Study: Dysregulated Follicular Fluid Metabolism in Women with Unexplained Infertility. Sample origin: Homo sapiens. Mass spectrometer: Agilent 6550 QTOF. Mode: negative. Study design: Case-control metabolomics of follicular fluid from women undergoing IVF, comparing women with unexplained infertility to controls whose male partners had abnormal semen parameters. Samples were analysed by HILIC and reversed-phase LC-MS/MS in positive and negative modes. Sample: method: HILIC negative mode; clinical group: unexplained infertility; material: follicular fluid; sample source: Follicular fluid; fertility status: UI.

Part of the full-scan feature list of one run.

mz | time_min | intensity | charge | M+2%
465.563 | 17.03 | 7.1e2 | - | -
473.064 | 17.09 | 1.5e3 | - | -
847.640 | 17.09 | 9.2e2 | - | -
457.182 | 17.09 | 9.0e2 | - | -
822.922 | 17.09 | 8.6e2 | - | -
818.133 | 17.09 | 8.2e2 | - | -
623.009 | 17.09 | 7.5e2 | - | -
726.089 | 17.09 | 7.3e2 | - | -
369.100 | 17.09 | 6.8e2 | - | -
432.133 | 17.09 | 6.6e2 | - | -
220.142 | 17.12 | 1.6e3 | - | -
649.048 | 17.12 | 1.2e3 | - | -
391.094 | 17.12 | 1.2e3 | - | -
277.046 | 17.12 | 9.6e2 | - | -
443.088 | 17.12 | 9.6e2 | - | -
485.273 | 17.12 | 9.0e2 | - | -
383.173 | 17.12 | 8.6e2 | - | -
245.092 | 17.12 | 8.2e2 | - | -
529.300 | 17.12 | 7.3e2 | - | -
700.596 | 17.12 | 6.2e2 | - | -
291.023 | 17.17 | 1.4e3 | - | -
846.649 | 17.17 | 1.4e3 | - | -
443.092 | 17.17 | 1.2e3 | - | -
717.498 | 17.17 | 9.2e2 | - | -
329.227 | 17.17 | 9.1e2 | - | -
280.982 | 17.17 | 8.6e2 | - | -
330.979 | 17.17 | 8.2e2 | - | -
387.095 | 17.17 | 8.1e2 | - | -
718.600 | 17.17 | 7.0e2 | - | -
682.580 | 17.17 | 7.0e2 | - | -
425.252 | 17.21 | 1.4e3 | - | -
441.246 | 17.21 | 1.3e3 | - | -
421.149 | 17.21 | 1.2e3 | - | -
365.042 | 17.21 | 9.6e2 | - | -
190.996 | 17.21 | 9.3e2 | - | -
703.483 | 17.21 | 8.5e2 | - | -
132.993 | 17.21 | 8.0e2 | - | -
686.591 | 17.21 | 7.4e2 | - | -
193.049 | 17.27 | 1.5e3 | - | -
745.529 | 17.27 | 1.2e3 | - | -
